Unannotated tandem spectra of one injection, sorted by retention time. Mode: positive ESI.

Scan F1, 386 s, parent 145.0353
62.9297  988
78.9975  720
97.0079  1229
104.0087  428
121.9663  2191
122.0193  10000
145.0351  2386

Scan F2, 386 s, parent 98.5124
56.9655  10000
57.0454  464

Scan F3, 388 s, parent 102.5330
56.9655  10000
70.0130  894
70.0429  772
79.0183  3918
88.0235  1538

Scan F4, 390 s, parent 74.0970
56.0502  1204
57.0342  745
57.0707  152
70.2819  553
74.0969  10000

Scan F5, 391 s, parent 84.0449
56.0502  2018
84.0448  10000

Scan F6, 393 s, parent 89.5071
61.0291  2847
67.0309  444
72.0450  875
72.0812  10000

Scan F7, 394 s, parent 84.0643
56.0502  10000

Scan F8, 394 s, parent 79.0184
51.1727  618
53.0355  557
53.5545  639
53.6716  540
61.0113  2832
63.9984  5684
69.9743  5405
79.0217  10000

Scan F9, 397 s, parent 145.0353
62.9297  1321
78.9977  643
97.0080  1360
121.9662  2866
122.0193  10000
145.0351  2280

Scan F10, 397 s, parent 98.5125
56.9655  10000
57.0454  612

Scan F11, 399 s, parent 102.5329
56.9655  10000
70.0132  784
79.0184  3965
88.0235  1653

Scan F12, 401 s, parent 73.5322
56.0502  10000
57.0343  2573
65.6172  1390

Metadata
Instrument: Q Exactive Plus
Method: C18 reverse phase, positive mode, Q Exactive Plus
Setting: city: Ladera Ranch
State: CA
Extract: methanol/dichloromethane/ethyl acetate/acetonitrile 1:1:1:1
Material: backyard soil
Title: Universtiy of Oklahoma USA soils 2019
Accession: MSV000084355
